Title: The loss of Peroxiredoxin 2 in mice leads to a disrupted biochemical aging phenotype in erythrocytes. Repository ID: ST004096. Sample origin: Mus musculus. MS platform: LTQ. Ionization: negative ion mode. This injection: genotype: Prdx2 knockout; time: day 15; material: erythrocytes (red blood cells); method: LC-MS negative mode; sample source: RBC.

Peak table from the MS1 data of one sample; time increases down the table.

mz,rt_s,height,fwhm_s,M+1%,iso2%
595.8,283,2.0e3,2,-,-
416.6,283,1.8e3,3,-,-
449.1,283,1.4e3,3,-,-
555.8,283,1.2e3,3,51,-
384.8,283,1.0e3,3,-,-
322.2,283,9.6e2,4,-,-
381.3,283,9.3e2,7,-,-
519.2,283,9.1e2,3,-,-
539.3,283,9.1e2,4,-,-
233.2,283,1.8e3,11,-,-
345.4,283,1.8e3,4,-,-
497.6,283,1.3e3,4,-,-
296.6,283,1.0e3,3,-,-
545.9,283,9.3e2,5,-,-
490.7,283,8.9e2,5,-,-
542.1,284,2.1e3,6,-,-
303.1,284,1.6e3,3,-,-
474.2,284,1.4e3,5,-,-
531.4,284,1.3e3,2,-,-
565.4,284,1.2e3,2,-,-
593.0,284,1.1e3,3,-,-
461.8,284,9.4e2,5,-,-
464.1,284,9.3e2,3,-,-
555.3,284,9.2e2,4,-,-
440.0,284,2.5e3,2,-,-
272.3,284,1.6e3,8,-,-
517.8,284,1.5e3,9,-,-
482.5,284,1.5e3,7,-,-
335.7,284,1.3e3,10,-,-
487.9,284,1.0e3,2,-,-
353.3,284,1.0e3,3,-,-
475.9,284,9.9e2,3,-,-
546.9,284,9.8e2,3,-,-
472.7,285,1.1e3,4,-,-
470.5,285,9.8e2,5,-,-
451.7,285,1.4e3,2,-,-
367.5,285,1.4e3,9,-,-
566.8,285,1.1e3,3,-,-
382.8,285,1.0e3,10,-,-
522.3,285,9.7e2,5,-,-
